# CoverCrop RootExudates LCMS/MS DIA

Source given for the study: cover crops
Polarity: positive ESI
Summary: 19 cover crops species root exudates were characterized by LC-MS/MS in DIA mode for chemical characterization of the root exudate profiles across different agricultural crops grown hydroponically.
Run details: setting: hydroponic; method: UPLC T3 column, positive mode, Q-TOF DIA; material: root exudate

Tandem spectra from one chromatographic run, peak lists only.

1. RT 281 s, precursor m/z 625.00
91.0546 180 | 105.0705 168 | 112.1122 348 | 123.0811 174 | 133.0878 381 | 177.1126 172 | 209.0946 201 | 227.1070 224 | 291.1218 184 | 293.1370 508 | 307.1514 174 | 323.1473 208 | 329.1752 193 | 335.1273 247 | 337.1656 171 | 351.1772 176 | 463.2327 178 | 465.2665 999 | 466.2714 215 | 479.2459 466 | 491.2275 185 | 621.3826 436

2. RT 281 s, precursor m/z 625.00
77.0395 265 | 79.0544 198 | 84.9600 325 | 89.0596 243 | 91.0545 338 | 105.0703 245 | 112.1123 574 | 123.0815 204 | 133.0879 296 | 191.0719 227 | 209.0964 238 | 227.1081 288 | 293.1375 457 | 307.1535 193 | 323.1476 231 | 337.1273 264 | 338.2326 201 | 351.1783 204 | 465.2687 999 | 466.2733 194 | 479.2476 542 | 621.3849 357

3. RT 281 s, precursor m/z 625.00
91.0546 201 | 105.0706 189 | 112.1122 399 | 123.0808 178 | 165.0707 206 | 191.0708 239 | 209.0953 279 | 224.1436 196 | 227.1075 361 | 237.1107 175 | 293.1368 380 | 307.1518 226 | 323.1474 234 | 337.1264 303 | 338.2312 267 | 351.1772 257 | 454.3275 241 | 465.2668 999 | 466.2709 233 | 479.2464 603 | 562.3937 402 | 621.3834 335

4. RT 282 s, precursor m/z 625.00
91.0544 174 | 105.0702 162 | 112.1121 340 | 123.0805 174 | 149.0236 170 | 165.0704 191 | 191.0706 208 | 209.0948 269 | 227.1075 405 | 237.1107 160 | 293.1370 280 | 307.1520 213 | 323.1462 194 | 337.1289 405 | 338.2318 267 | 351.1780 251 | 454.3278 217 | 465.2667 999 | 466.2702 216 | 479.2460 552 | 562.3931 443 | 621.3839 173

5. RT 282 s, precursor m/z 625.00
91.0547 173 | 105.0701 144 | 112.1125 294 | 123.0805 154 | 149.0241 158 | 165.0706 145 | 191.0707 131 | 209.0953 286 | 227.1069 355 | 237.1120 149 | 249.1110 140 | 293.1367 202 | 307.1515 180 | 323.1457 149 | 337.1260 309 | 338.2306 182 | 351.1774 233 | 365.1924 136 | 465.2666 999 | 466.2706 206 | 479.2457 450 | 562.3934 399

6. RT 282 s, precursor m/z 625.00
91.0545 181 | 105.0704 155 | 112.1125 308 | 114.0918 142 | 123.0808 158 | 149.0238 224 | 165.0710 219 | 209.0956 370 | 227.1075 431 | 293.1373 239 | 307.1520 168 | 323.1463 144 | 337.1297 408 | 341.1929 172 | 348.2182 152 | 351.1784 209 | 353.1669 150 | 365.1910 170 | 465.2671 999 | 466.2719 206 | 479.2466 397 | 562.3940 321

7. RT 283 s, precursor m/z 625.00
91.0540 206 | 112.1125 403 | 114.0922 183 | 123.0814 224 | 149.0235 309 | 165.0700 262 | 209.0960 552 | 227.1074 622 | 254.2116 194 | 293.1363 308 | 307.1517 182 | 311.1936 258 | 317.1938 182 | 323.1467 202 | 337.1265 362 | 341.1935 267 | 351.1766 272 | 365.1929 240 | 465.2666 999 | 466.2713 207 | 479.2453 415 | 562.3929 287

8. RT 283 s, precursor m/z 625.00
91.0543 314 | 105.0703 293 | 112.1122 618 | 114.0914 286 | 123.0805 296 | 149.0234 468 | 165.0698 443 | 209.0962 913 | 227.1069 999 | 254.2110 409 | 293.1374 501 | 305.1012 283 | 311.1957 539 | 317.1939 323 | 337.1284 757 | 341.1931 546 | 351.1775 354 | 353.1679 366 | 365.1920 379 | 465.2661 990 | 479.2457 499 | 562.3917 348

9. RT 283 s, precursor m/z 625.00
91.0544 307 | 112.1120 559 | 114.0917 299 | 123.0809 277 | 149.0238 428 | 165.0707 484 | 200.0707 303 | 209.0959 891 | 227.1072 999 | 254.2116 533 | 293.1372 486 | 307.1522 253 | 311.1971 738 | 312.1986 292 | 317.1940 365 | 337.1289 734 | 341.1930 540 | 351.1771 314 | 365.1932 348 | 465.2668 459 | 479.2467 291 | 562.3915 361

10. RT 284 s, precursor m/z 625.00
91.0545 270 | 112.1120 490 | 114.0918 279 | 123.0811 244 | 149.0235 379 | 165.0702 450 | 166.0768 255 | 200.0714 316 | 209.0963 942 | 211.1109 252 | 227.1072 969 | 254.2113 506 | 293.1367 456 | 307.1518 259 | 311.1985 999 | 312.2007 314 | 317.1941 316 | 337.1282 705 | 341.1933 428 | 351.1773 293 | 365.1933 340 | 562.3920 455

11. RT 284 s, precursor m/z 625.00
91.0544 243 | 112.1123 451 | 114.0919 249 | 123.0806 223 | 149.0238 270 | 165.0704 443 | 166.0780 238 | 200.0712 355 | 209.0958 830 | 227.1071 916 | 254.2114 314 | 293.1371 465 | 307.1519 245 | 311.1989 999 | 312.2005 286 | 317.1936 259 | 337.1286 619 | 341.1933 260 | 351.1750 313 | 353.1686 283 | 365.1924 372 | 562.3925 520

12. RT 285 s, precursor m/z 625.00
91.0544 261 | 112.1124 459 | 114.0917 248 | 123.0806 209 | 128.0628 211 | 165.0702 428 | 166.0765 228 | 184.1129 214 | 200.0711 474 | 209.0962 944 | 227.1075 999 | 293.1373 479 | 295.1652 225 | 307.1523 294 | 311.1986 914 | 312.2013 241 | 317.1953 258 | 337.1284 505 | 351.1771 303 | 353.1699 329 | 365.1932 413 | 562.3917 456

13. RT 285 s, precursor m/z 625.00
91.0545 231 | 105.0704 211 | 112.1126 449 | 115.0550 211 | 123.0809 222 | 165.0702 435 | 166.0774 256 | 200.0711 609 | 209.0964 989 | 227.1070 999 | 293.1364 517 | 295.1628 252 | 307.1519 318 | 311.1982 584 | 317.1951 273 | 337.1296 401 | 351.1798 258 | 353.1715 380 | 365.1919 535 | 369.1724 205 | 437.1961 239 | 562.3930 311

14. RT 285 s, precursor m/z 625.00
91.0540 227 | 112.1121 426 | 115.0542 218 | 123.0804 226 | 165.0698 466 | 166.0776 267 | 200.0707 551 | 209.0961 999 | 227.1069 996 | 270.2065 292 | 280.1908 255 | 293.1360 513 | 294.1855 724 | 295.1662 231 | 296.1993 234 | 307.1517 294 | 311.1974 310 | 317.1955 299 | 337.1308 370 | 351.1783 242 | 353.1731 393 | 365.1928 497

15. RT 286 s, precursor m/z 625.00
112.1124 85 | 165.0699 99 | 166.0771 55 | 194.0956 124 | 200.0707 96 | 209.0967 225 | 227.1071 205 | 254.2103 48 | 270.2066 80 | 280.1903 92 | 293.1368 113 | 294.1857 999 | 295.1865 270 | 296.1989 140 | 307.1516 61 | 317.1948 58 | 337.1351 120 | 351.1763 62 | 353.1720 90 | 365.1904 103 | 509.2927 65 | 562.3929 49

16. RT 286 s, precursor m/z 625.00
112.1120 72 | 165.0696 83 | 191.0737 50 | 193.0872 51 | 194.0963 320 | 195.1016 92 | 208.1121 90 | 209.0972 190 | 227.1070 153 | 254.2113 52 | 270.2067 53 | 279.1617 69 | 280.1906 103 | 293.1363 81 | 294.1864 999 | 295.1875 144 | 296.1988 111 | 337.1374 124 | 353.1726 78 | 365.1915 59 | 509.2927 72 | 580.3841 55

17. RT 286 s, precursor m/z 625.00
194.0968 191 | 195.1019 50 | 208.1127 50 | 209.0981 51 | 227.1073 40 | 294.1855 999 | 295.1887 219 | 296.2000 55

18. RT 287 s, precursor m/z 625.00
194.0965 143 | 294.1857 999 | 295.1888 206 | 296.1978 57

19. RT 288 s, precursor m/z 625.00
194.0968 57 | 294.1861 999 | 295.1894 209 | 366.1834 133 | 368.1812 45

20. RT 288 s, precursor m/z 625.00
112.1124 54 | 194.0968 110 | 208.1121 60 | 277.1471 55 | 294.1857 999 | 295.1885 215 | 296.1976 49 | 315.1594 42 | 337.1426 210 | 362.1899 44 | 366.1833 477 | 367.1860 112 | 368.1811 154 | 369.1803 48 | 474.2485 120 | 509.2930 77 | 523.2731 68 | 562.3940 114

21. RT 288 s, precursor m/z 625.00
112.1122 123 | 133.0865 84 | 194.0965 102 | 208.1123 113 | 254.2117 91 | 277.1465 133 | 292.1706 86 | 294.1856 999 | 295.1877 209 | 315.1595 133 | 337.1425 659 | 338.1457 121 | 362.1913 100 | 365.1927 116 | 366.1833 722 | 367.1860 193 | 368.1807 228 | 474.2483 404 | 475.2515 119 | 509.2932 208 | 523.2729 152 | 562.3942 257

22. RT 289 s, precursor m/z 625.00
112.1123 183 | 208.1125 133 | 254.2117 198 | 277.1465 156 | 294.1857 600 | 295.1878 135 | 299.1648 109 | 315.1603 220 | 337.1425 999 | 338.1459 177 | 365.1920 209 | 366.1837 513 | 367.1843 155 | 368.1810 162 | 450.2929 155 | 474.2492 560 | 475.2520 159 | 509.2932 294 | 523.2735 172 | 527.4168 122 | 562.3942 282 | 607.3123 103

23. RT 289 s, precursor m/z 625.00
91.0542 109 | 112.1125 199 | 114.0919 111 | 118.0658 128 | 123.0810 112 | 145.0758 152 | 208.1124 124 | 254.2118 324 | 277.1473 116 | 294.1858 408 | 315.1603 225 | 337.1425 999 | 338.1461 188 | 365.1917 233 | 366.1854 259 | 450.2937 227 | 474.2493 453 | 475.2515 138 | 509.2940 384 | 523.2722 162 | 527.4161 129 | 562.3936 232

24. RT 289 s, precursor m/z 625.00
55.0546 184 | 83.0859 183 | 84.9599 243 | 91.0546 271 | 112.1123 395 | 114.0922 185 | 118.0661 238 | 123.0810 180 | 145.0768 305 | 209.2017 195 | 227.1547 171 | 254.2125 700 | 294.1866 436 | 296.2021 233 | 315.1623 231 | 337.1437 999 | 365.1937 316 | 450.2955 431 | 474.2512 290 | 509.2948 566 | 523.2746 194 | 562.3978 233

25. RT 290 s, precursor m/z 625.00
91.0548 183 | 112.1124 251 | 114.0917 176 | 118.0659 316 | 127.0563 190 | 140.0709 177 | 145.0763 393 | 209.2017 206 | 227.1539 218 | 254.2120 999 | 256.2271 241 | 294.1865 430 | 296.2018 513 | 315.1602 198 | 337.1432 923 | 365.1917 369 | 450.2936 697 | 451.2969 171 | 509.2934 937 | 510.2970 213 | 523.2732 246 | 562.3948 273

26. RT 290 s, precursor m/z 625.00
91.0546 148 | 112.1126 185 | 114.0920 165 | 118.0657 311 | 145.0761 398 | 195.1049 186 | 209.2016 193 | 227.1547 219 | 254.2123 999 | 255.2159 175 | 256.2275 218 | 294.1859 345 | 296.2013 639 | 297.2034 150 | 315.1608 171 | 337.1434 720 | 365.1922 350 | 450.2940 616 | 509.2938 942 | 510.2975 214 | 523.2722 255 | 562.3949 288

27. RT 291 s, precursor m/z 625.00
112.1125 183 | 114.0918 167 | 118.0657 311 | 145.0765 457 | 195.1049 241 | 209.2018 173 | 227.1543 231 | 254.2121 999 | 256.2272 190 | 294.1860 394 | 296.2015 832 | 297.2034 193 | 315.1609 204 | 337.1432 903 | 365.1934 465 | 447.2366 228 | 450.2940 504 | 475.2351 202 | 509.2938 972 | 510.2973 212 | 523.2732 336 | 562.3947 374

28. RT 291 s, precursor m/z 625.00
112.1125 147 | 118.0660 213 | 145.0764 243 | 195.1048 227 | 209.2016 142 | 227.1548 155 | 254.2122 620 | 294.1859 329 | 296.2016 642 | 315.1601 216 | 337.1425 999 | 338.1459 183 | 365.1927 416 | 447.2380 597 | 448.2429 164 | 450.2937 241 | 458.2536 186 | 475.2332 506 | 477.2178 178 | 509.2935 631 | 523.2723 296 | 562.3942 333

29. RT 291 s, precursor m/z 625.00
112.1125 115 | 145.0769 138 | 195.1046 158 | 254.2119 348 | 294.1859 234 | 296.2013 379 | 314.2117 183 | 315.1607 203 | 337.1422 999 | 338.1460 185 | 365.1935 351 | 447.2384 982 | 448.2426 255 | 450.2933 102 | 458.2536 163 | 475.2335 843 | 476.2369 216 | 477.2196 175 | 509.2937 370 | 515.2264 225 | 523.2731 219 | 562.3940 259

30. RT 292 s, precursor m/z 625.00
112.1129 78 | 195.1042 86 | 254.2114 142 | 294.1857 113 | 296.2008 151 | 314.2111 136 | 315.1600 127 | 337.1418 588 | 338.1457 118 | 351.1767 70 | 365.1927 206 | 428.2789 66 | 447.2375 999 | 448.2416 259 | 458.2538 83 | 475.2327 851 | 476.2367 224 | 477.2238 112 | 509.2931 235 | 515.2252 221 | 523.2725 126 | 562.3943 152

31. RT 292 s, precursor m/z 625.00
112.1124 51 | 254.2117 60 | 294.1856 53 | 296.2010 50 | 313.1809 43 | 314.2108 71 | 315.1602 57 | 337.1422 265 | 338.1457 46 | 365.1927 134 | 428.2802 53 | 447.2380 999 | 448.2418 266 | 449.2421 48 | 475.2329 847 | 476.2370 233 | 477.2344 68 | 509.2935 182 | 515.2255 233 | 516.2292 62 | 523.2727 83 | 562.3938 85

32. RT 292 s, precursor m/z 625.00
337.1424 103 | 365.1933 102 | 428.2809 43 | 447.2382 999 | 448.2416 273 | 449.2439 50 | 450.2941 41 | 475.2331 844 | 476.2368 240 | 477.2373 53 | 509.2935 151 | 515.2255 253 | 516.2289 65 | 523.2726 57

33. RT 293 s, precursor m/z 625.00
254.2119 40 | 337.1442 45 | 365.1932 109 | 428.2801 44 | 447.2383 999 | 448.2416 260 | 449.2437 47 | 450.2931 65 | 475.2332 861 | 476.2369 244 | 477.2392 48 | 509.2936 135 | 515.2256 254 | 516.2293 69 | 523.2728 47

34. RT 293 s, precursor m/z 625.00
112.1125 48 | 254.2122 71 | 256.2267 44 | 307.1516 41 | 356.2223 50 | 365.1924 140 | 428.2800 73 | 447.2379 999 | 448.2415 264 | 449.2440 49 | 450.2927 108 | 475.2327 872 | 476.2362 232 | 477.2386 48 | 509.2930 147 | 515.2253 244 | 516.2288 61 | 523.2716 58

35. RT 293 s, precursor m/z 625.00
112.1126 82 | 114.0918 60 | 225.0917 66 | 233.2015 76 | 254.2118 159 | 256.2272 57 | 307.1514 66 | 312.1957 57 | 321.1649 64 | 330.2066 140 | 356.2217 91 | 365.1927 215 | 428.2796 141 | 447.2375 999 | 448.2410 249 | 450.2935 237 | 451.2966 54 | 475.2327 892 | 476.2364 232 | 509.2934 183 | 515.2249 222 | 523.2726 92

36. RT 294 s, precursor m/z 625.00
112.1127 201 | 114.0919 156 | 197.0953 156 | 225.0920 191 | 233.2018 250 | 254.2122 455 | 307.1527 152 | 312.1960 175 | 321.1653 181 | 330.2066 526 | 356.2221 170 | 365.1917 374 | 428.2823 299 | 447.2383 999 | 448.2419 264 | 450.2944 818 | 451.2974 185 | 475.2333 929 | 476.2367 230 | 509.2934 214 | 515.2255 228 | 523.2727 164

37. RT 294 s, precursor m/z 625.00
112.1122 186 | 114.0919 166 | 151.1228 158 | 197.0952 131 | 211.1109 122 | 225.0916 167 | 233.2018 270 | 254.2122 519 | 263.1262 192 | 307.1526 120 | 312.1957 163 | 321.1651 168 | 325.1614 122 | 330.2069 513 | 331.2062 112 | 365.1920 233 | 428.2829 196 | 447.2378 335 | 450.2943 999 | 451.2967 229 | 475.2333 307 | 513.2112 114

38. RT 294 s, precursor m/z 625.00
112.1121 172 | 114.0919 149 | 151.1226 152 | 211.1110 135 | 225.0917 115 | 233.2021 250 | 241.0869 99 | 254.2118 537 | 263.1262 202 | 307.1512 102 | 311.1813 100 | 312.1951 116 | 321.1661 151 | 325.1605 98 | 330.2065 324 | 365.1933 124 | 384.2037 114 | 412.2849 120 | 447.2383 94 | 450.2938 999 | 451.2971 228 | 463.3252 91

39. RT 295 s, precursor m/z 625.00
91.0546 106 | 112.1126 201 | 114.0915 152 | 151.1227 189 | 211.1118 182 | 233.2021 324 | 241.0869 97 | 254.2120 549 | 263.1266 286 | 299.1653 97 | 307.1527 129 | 311.1829 124 | 312.1936 101 | 321.1637 187 | 330.2072 189 | 365.1937 142 | 384.2051 174 | 412.2845 149 | 439.2291 95 | 450.2942 999 | 451.2975 226 | 463.3258 97

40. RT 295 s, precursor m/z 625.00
69.0448 146 | 91.0544 152 | 112.1124 282 | 114.0920 182 | 151.1234 367 | 211.1113 258 | 233.2021 593 | 254.2123 577 | 263.1266 440 | 299.1648 149 | 307.1527 194 | 311.1822 170 | 321.1676 169 | 365.1923 199 | 381.1918 154 | 384.2044 386 | 412.2844 242 | 439.2312 153 | 450.2939 999 | 451.2971 233 | 553.3187 191 | 569.3129 160

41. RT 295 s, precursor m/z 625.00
69.0450 243 | 112.1122 326 | 114.0918 192 | 133.0877 192 | 151.1231 599 | 211.1113 358 | 233.2016 999 | 234.2045 170 | 254.2118 374 | 263.1265 537 | 307.1513 206 | 310.1808 172 | 321.1664 171 | 365.1929 254 | 384.2042 500 | 384.7057 197 | 412.2851 339 | 439.2296 192 | 450.2933 668 | 553.3193 272 | 569.3117 216 | 613.3396 175

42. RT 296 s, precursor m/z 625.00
69.0450 235 | 91.0549 160 | 112.1125 234 | 151.1231 606 | 211.1115 328 | 233.2018 999 | 234.2047 164 | 254.2122 204 | 263.1266 414 | 294.1854 252 | 295.1682 176 | 307.1508 161 | 312.1957 168 | 340.2277 232 | 365.1915 203 | 381.1907 152 | 384.2050 333 | 412.2850 358 | 450.2932 235 | 458.2530 188 | 553.3190 217 | 567.2981 156

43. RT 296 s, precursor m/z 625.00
69.0448 229 | 91.0545 171 | 112.1126 236 | 151.1232 612 | 211.1120 444 | 233.2020 999 | 254.2114 278 | 256.2274 188 | 263.1263 510 | 294.1857 447 | 295.1713 176 | 307.1523 170 | 312.1962 265 | 313.1836 205 | 340.2278 448 | 365.1912 236 | 384.2057 211 | 412.2852 583 | 458.2535 179 | 497.2159 179 | 553.3196 223 | 567.2991 222

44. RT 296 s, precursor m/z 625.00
91.0544 251 | 105.0706 211 | 112.1125 321 | 151.1230 585 | 211.1119 565 | 233.2020 999 | 254.2118 509 | 256.2270 291 | 263.1264 856 | 294.1857 654 | 295.1766 332 | 307.1511 225 | 312.1960 386 | 313.1837 277 | 325.1616 219 | 340.2275 857 | 365.1937 244 | 412.2846 851 | 413.2878 242 | 553.3201 353 | 567.2980 339 | 607.3126 243

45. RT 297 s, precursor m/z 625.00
91.0542 186 | 105.0699 156 | 112.1125 269 | 151.1227 268 | 211.1118 426 | 233.2016 450 | 254.2120 546 | 256.2262 180 | 263.1261 875 | 294.1858 358 | 295.1782 195 | 307.1511 170 | 312.1956 246 | 313.1841 159 | 325.1626 228 | 340.2276 999 | 341.2314 244 | 365.1926 205 | 412.2845 559 | 553.3188 337 | 567.2979 286 | 607.3116 225

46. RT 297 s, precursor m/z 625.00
91.0544 136 | 105.0703 112 | 112.1123 175 | 115.0546 114 | 123.0810 102 | 186.0920 116 | 211.1120 277 | 233.2017 152 | 254.2119 493 | 263.1260 673 | 294.1856 138 | 302.2121 165 | 307.1518 118 | 312.1957 130 | 325.1626 162 | 340.2276 999 | 341.2315 236 | 365.1940 126 | 412.2846 242 | 553.3188 257 | 567.2983 220 | 607.3123 137

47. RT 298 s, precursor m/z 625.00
91.0547 131 | 105.0700 103 | 112.1124 158 | 114.0921 98 | 115.0542 99 | 123.0806 96 | 186.0923 120 | 211.1118 279 | 254.2118 527 | 263.1255 594 | 264.1295 98 | 302.2114 269 | 307.1513 102 | 311.1814 91 | 325.1619 126 | 340.2275 999 | 341.2307 218 | 365.1916 126 | 412.2837 102 | 553.3193 234 | 567.2982 221 | 607.3121 113

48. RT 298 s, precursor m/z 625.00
91.0545 162 | 105.0704 148 | 112.1127 212 | 114.0918 129 | 115.0545 136 | 123.0806 117 | 186.0920 122 | 211.1117 378 | 254.2121 655 | 263.1261 661 | 302.2121 551 | 307.1536 162 | 311.1827 146 | 312.1941 116 | 325.1620 147 | 337.1607 128 | 340.2277 999 | 341.2318 232 | 365.1949 132 | 553.3195 385 | 567.2975 245 | 607.3124 153

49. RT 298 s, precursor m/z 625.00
91.0545 256 | 105.0702 221 | 112.1121 383 | 114.0918 230 | 123.0804 216 | 211.1116 691 | 254.2118 892 | 263.1261 759 | 294.1851 248 | 302.2120 984 | 307.1515 260 | 311.1831 251 | 312.1954 221 | 337.1617 275 | 340.2278 999 | 341.2327 230 | 365.1936 307 | 394.2735 239 | 553.3196 963 | 554.3239 227 | 567.2984 370 | 607.3124 247

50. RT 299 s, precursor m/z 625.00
91.0549 166 | 105.0701 131 | 112.1125 262 | 114.0921 167 | 123.0809 148 | 211.1120 519 | 254.2118 365 | 263.1264 293 | 294.1856 383 | 302.2119 480 | 307.1517 193 | 312.1956 169 | 325.1624 157 | 337.1612 182 | 340.2276 346 | 365.1912 252 | 394.2746 204 | 395.2029 161 | 407.1848 141 | 553.3196 999 | 554.3235 233 | 567.2985 252

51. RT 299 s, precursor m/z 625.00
91.0547 112 | 112.1126 184 | 114.0919 116 | 211.1119 412 | 236.1081 106 | 254.2118 187 | 263.1273 114 | 292.1700 239 | 294.1855 599 | 295.1870 161 | 302.2116 185 | 307.1516 149 | 312.1960 120 | 325.1625 126 | 337.1608 133 | 365.1926 215 | 394.2741 202 | 395.2028 153 | 450.2968 109 | 553.3196 999 | 554.3230 250 | 567.2982 200

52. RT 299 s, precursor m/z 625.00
91.0545 93 | 112.1125 176 | 114.0920 102 | 123.0812 90 | 211.1123 379 | 221.0846 122 | 236.1076 212 | 254.2118 136 | 292.1701 455 | 293.1729 122 | 294.1859 714 | 295.1874 172 | 307.1525 128 | 312.1958 108 | 337.1611 116 | 365.1925 194 | 394.2744 263 | 395.2024 148 | 450.2953 149 | 553.3200 999 | 554.3222 237 | 567.2982 218

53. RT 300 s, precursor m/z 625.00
112.1127 221 | 114.0918 166 | 211.1122 563 | 221.0849 252 | 236.1078 408 | 254.2113 191 | 281.1376 161 | 292.1698 975 | 293.1728 225 | 294.1856 872 | 295.1872 202 | 307.1512 170 | 312.1963 160 | 314.2118 143 | 337.1616 147 | 365.1928 266 | 394.2737 416 | 395.2024 202 | 450.2943 270 | 553.3190 999 | 554.3232 257 | 567.2985 330

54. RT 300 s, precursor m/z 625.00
112.1123 136 | 114.0920 111 | 211.1120 420 | 221.0844 143 | 236.1080 265 | 254.2110 113 | 281.1365 100 | 292.1700 626 | 293.1735 140 | 294.1854 393 | 296.2008 143 | 307.1518 106 | 312.1966 115 | 314.2115 999 | 315.2124 254 | 365.1931 180 | 394.2743 267 | 395.2018 136 | 450.2934 288 | 553.3191 438 | 554.3225 104 | 567.2988 208

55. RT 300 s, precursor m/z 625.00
112.1125 129 | 114.0917 103 | 211.1119 378 | 229.1230 100 | 236.1081 153 | 238.1595 125 | 254.1921 210 | 268.2068 202 | 292.1702 356 | 294.1849 167 | 296.2012 524 | 297.2015 130 | 312.1961 109 | 314.2122 999 | 315.2164 235 | 337.1621 85 | 365.1925 144 | 394.2741 175 | 395.2023 107 | 450.2934 333 | 553.3192 302 | 567.2985 153

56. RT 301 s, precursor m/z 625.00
211.1119 72 | 238.1590 57 | 254.1910 96 | 268.2066 91 | 296.2013 257 | 297.2033 60 | 314.2116 999 | 315.2152 221 | 450.2940 56 | 553.3195 64

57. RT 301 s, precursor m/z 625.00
254.1908 58 | 268.2063 53 | 296.2014 150 | 314.2117 999 | 315.2146 211

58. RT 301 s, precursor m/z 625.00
254.1909 41 | 296.2012 107 | 314.2119 999 | 315.2154 208

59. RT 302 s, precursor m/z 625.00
294.1857 42 | 296.2009 67 | 314.2117 999 | 315.2145 203 | 553.3190 59

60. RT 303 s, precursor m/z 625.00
112.1125 70 | 114.0916 51 | 149.0238 61 | 207.0660 44 | 211.1112 101 | 227.1073 63 | 254.2095 107 | 294.1856 258 | 295.1870 66 | 296.2009 122 | 312.1967 76 | 314.2118 999 | 315.2144 207 | 337.1620 69 | 365.1918 87 | 394.2742 100 | 406.2167 111 | 406.7189 43 | 553.3193 185 | 554.3230 44 | 563.3773 130 | 567.2974 75
